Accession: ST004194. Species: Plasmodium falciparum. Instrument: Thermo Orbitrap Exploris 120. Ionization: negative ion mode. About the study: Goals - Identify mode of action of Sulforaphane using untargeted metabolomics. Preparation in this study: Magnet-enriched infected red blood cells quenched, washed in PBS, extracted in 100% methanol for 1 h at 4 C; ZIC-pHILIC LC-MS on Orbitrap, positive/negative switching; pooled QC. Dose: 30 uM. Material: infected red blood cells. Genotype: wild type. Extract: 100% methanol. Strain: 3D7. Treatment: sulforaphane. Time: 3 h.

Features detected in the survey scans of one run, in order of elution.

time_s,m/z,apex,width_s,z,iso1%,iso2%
7,214.833,7.5e4,9,-,-,-
18,106.944,2.6e5,6,-,-,-
24,106.944,3.3e5,4,-,-,-
30,114.936,2.9e5,7,-,-,-
44,114.936,2.7e5,14,-,-,-
51,114.936,2.6e5,5,-,-,-
52,165.041,2.3e5,45,-,-,-
59,114.936,2.8e5,18,-,-,-
62,116.929,3.3e5,11,-,-,-
69,165.041,2.0e5,6,-,-,-
70,89.024,6.9e5,40,-,-,-
71,94.981,4.0e5,39,-,-,-
72,116.929,3.4e5,14,-,-,-
73,114.936,2.5e5,13,-,-,-
87,165.041,2.2e5,19,-,-,-
91,114.936,2.5e5,17,-,-,-
97,94.981,5.1e5,25,-,-,-
102,94.981,6.0e5,4,-,-,-
104,114.936,2.3e5,4,-,-,-
108,165.041,2.6e5,27,-,-,-
113,114.936,2.6e5,14,-,-,-
114,116.929,4.2e5,59,-,-,-
126,198.954,8.8e4,75,-,-,-
129,623.333,7.1e4,25,-,-,-
134,663.427,1.5e5,9,1,34,-
134,677.443,1.4e5,10,1,45,-
134,759.559,1.1e5,27,-,-,-
134,691.457,8.0e4,8,-,-,-
135,85.949,5.5e5,4,-,-,-
135,328.155,7.7e4,20,-,-,-
136,342.135,7.1e4,11,-,-,-
136,873.459,6.5e4,10,1,84,-
137,83.170,4.8e5,5,-,-,-
137,917.641,2.1e5,11,-,-,-
137,785.536,1.2e5,5,-,-,-
137,460.798,8.6e4,9,-,-,-
137,818.507,7.6e4,5,-,-,-
137,125.899,6.3e4,15,-,-,-
138,85.725,5.4e5,6,-,-,-
138,734.506,3.3e5,11,-,-,-
138,85.837,2.3e5,11,-,-,-
138,88.503,1.3e5,9,-,-,-
138,669.458,9.8e4,5,-,-,-
138,399.188,8.6e4,11,-,-,-
138,766.476,7.6e4,7,-,-,-
138,451.308,7.0e4,55,-,-,-
138,463.265,7.0e4,9,-,-,-
138,871.444,6.9e4,5,-,-,-
138,459.791,6.5e4,5,-,-,-
138,848.447,6.4e4,6,-,-,-
139,719.487,6.8e5,12,1,38,29
139,86.061,4.0e5,11,-,-,-
139,819.519,3.8e5,11,1,54,-
139,791.488,3.4e5,9,1,46,-
139,85.501,3.3e5,10,-,-,-
139,757.504,3.0e5,9,-,-,-
139,88.392,2.9e5,11,-,-,-
139,82.946,2.1e5,10,-,-,-
139,910.554,1.7e5,18,-,-,-
139,561.489,1.6e5,15,-,-,-
139,563.505,1.6e5,16,-,-,-
139,88.616,1.5e5,8,-,-,-
139,85.613,1.3e5,10,-,-,-
139,731.487,1.3e5,13,-,-,-
139,82.611,1.1e5,9,-,-,-
139,727.529,1.1e5,16,-,-,-
139,85.277,1.0e5,10,-,-,-
139,741.472,9.9e4,9,-,-,-
139,83.281,9.3e4,9,-,-,-
139,622.488,8.1e4,7,-,-,-
139,86.172,7.9e4,11,-,-,-
139,339.185,7.6e4,9,-,-,-
139,88.168,7.4e4,8,-,-,-
139,765.472,7.2e4,10,-,-,-
139,307.166,7.1e4,15,-,-,-
139,85.004,7.0e4,5,-,-,-
139,230.155,6.7e4,7,-,-,-
140,473.283,6.3e5,15,-,-,-
140,489.278,5.9e5,12,1,38,-
140,82.834,5.1e5,11,-,-,-
140,86.173,2.1e5,25,-,-,-
140,783.521,1.8e5,11,-,-,-
140,319.231,1.6e5,23,-,-,-
140,781.505,1.5e5,9,-,-,-
140,460.297,1.4e5,15,-,-,-
140,817.504,1.2e5,11,-,-,-
140,332.174,6.7e4,11,-,-,-
140,450.257,6.5e4,8,-,-,-
141,514.334,6.6e5,12,1,17,-
141,855.503,2.5e5,13,1,50,-
141,888.569,2.1e5,17,-,-,-
141,92.726,1.9e5,14,-,-,-
141,400.253,1.4e5,36,-,-,-
141,493.336,1.4e5,11,-,-,-
141,918.645,1.4e5,15,-,-,-
141,389.270,1.2e5,19,-,-,-
141,395.389,1.2e5,28,-,-,-
141,847.444,1.1e5,12,-,-,-
141,459.289,1.1e5,9,-,-,-
141,479.320,1.1e5,12,-,-,-
141,95.729,9.4e4,18,-,-,-
141,86.285,9.0e4,18,-,-,-
141,597.475,8.4e4,7,-,-,-
141,277.179,7.1e4,8,-,-,-
142,806.498,6.7e5,14,-,-,-
142,783.500,5.3e5,14,-,-,-
142,780.483,3.5e5,15,1,45,-
142,90.171,2.9e5,15,-,-,-
142,830.499,2.1e5,8,-,-,-
142,881.519,2.1e5,13,1,61,-
142,756.482,1.8e5,13,-,-,-
142,89.836,1.6e5,12,-,-,-
142,92.838,1.6e5,15,-,-,-
142,87.617,1.6e5,6,-,-,-
142,474.257,1.4e5,13,-,-,-
142,92.950,1.2e5,7,-,-,-
142,596.472,1.1e5,16,-,-,-
142,427.285,1.1e5,11,-,-,-
142,755.488,8.6e4,12,-,-,-
142,307.212,7.7e4,14,-,-,-
142,382.206,6.7e4,14,-,-,-
143,857.519,6.9e5,14,1,54,-
143,90.060,6.1e5,15,-,-,-
143,832.514,4.5e5,14,-,-,-
143,909.550,3.2e5,14,-,-,-
143,403.753,2.3e5,12,2,62,-
143,455.280,2.3e5,12,-,-,-
143,724.501,2.3e5,13,-,-,-
143,702.517,2.2e5,13,-,-,-
143,562.493,1.1e5,10,-,-,-
143,84.502,1.0e5,14,-,-,-
143,381.247,9.6e4,11,-,-,-
143,854.498,9.6e4,12,-,-,-
143,847.535,9.6e4,14,-,-,-
143,564.508,9.5e4,10,-,-,-
143,87.169,8.7e4,12,-,-,-
143,390.745,8.7e4,10,-,-,-
143,349.242,7.3e4,10,-,-,-
143,555.442,6.8e4,7,-,-,-
144,695.466,4.5e5,13,1,41,-
144,416.761,3.0e5,13,2,67,-
144,655.422,2.9e5,12,1,54,-
144,1017.705,2.4e5,15,-,-,-
144,831.503,2.4e5,15,-,-,-
144,417.769,2.3e5,15,2,51,-
144,379.753,1.7e5,17,2,65,-
144,367.358,1.7e5,25,-,-,-
144,499.364,1.1e5,14,-,-,-
144,1007.732,1.1e5,18,-,-,-
144,367.224,1.1e5,37,-,-,-
144,87.505,1.1e5,20,-,-,-
144,719.467,1.0e5,17,-,-,-
144,481.333,9.8e4,10,-,-,-
144,681.528,9.1e4,15,-,-,-
144,693.450,7.6e4,12,-,-,-
145,671.466,6.5e5,19,1,41,-
145,807.502,4.4e5,15,-,-,-
145,721.482,3.1e5,13,1,42,-
145,700.501,2.8e5,23,-,-,-
145,87.393,2.8e5,18,-,-,-
145,474.286,2.1e5,14,-,-,-
145,353.215,1.6e5,20,-,-,-
145,395.244,1.5e5,11,-,-,-
145,367.231,1.2e5,18,-,-,-
145,725.513,1.2e5,23,-,-,-
145,381.231,9.3e4,13,-,-,-
145,445.296,9.0e4,14,-,-,-
145,397.332,6.7e4,7,-,-,-
146,392.761,5.3e5,12,2,43,-
146,887.564,4.3e5,26,-,-,-
146,87.617,1.9e5,26,-,-,-
146,457.296,1.7e5,11,-,-,-
146,153.992,9.0e4,11,-,-,-
146,723.497,5.0e5,18,-,-,-
146,353.200,2.8e5,16,-,-,-
146,849.550,1.9e5,22,-,-,-
146,1018.708,1.7e5,14,-,-,-
146,697.291,1.6e5,14,-,-,-
146,1013.775,8.3e4,15,-,-,-
146,1008.736,8.0e4,14,-,-,-
146,535.493,8.0e4,8,-,-,-
146,499.307,7.3e4,15,-,-,-
146,87.728,7.2e4,11,-,-,-
147,701.514,5.6e5,24,-,-,-
147,1003.689,4.2e5,15,1,65,-
147,697.482,3.8e5,26,-,-,-
147,989.673,3.7e5,14,-,-,-
147,421.227,2.6e5,17,-,-,-
147,814.553,1.7e5,18,-,-,-
147,403.249,1.4e5,20,-,-,-
147,383.353,1.4e5,19,-,-,-
147,391.753,1.3e5,15,-,-,-
147,675.488,1.1e5,16,-,-,-
147,337.206,1.1e5,24,-,-,-
147,86.392,7.6e4,8,-,-,-
148,699.498,6.3e5,55,-,-,-
148,717.485,4.4e5,18,-,-,-
148,317.139,3.5e5,15,1,22,-
148,393.769,3.2e5,20,-,-,-
148,396.218,2.2e5,33,-,-,-
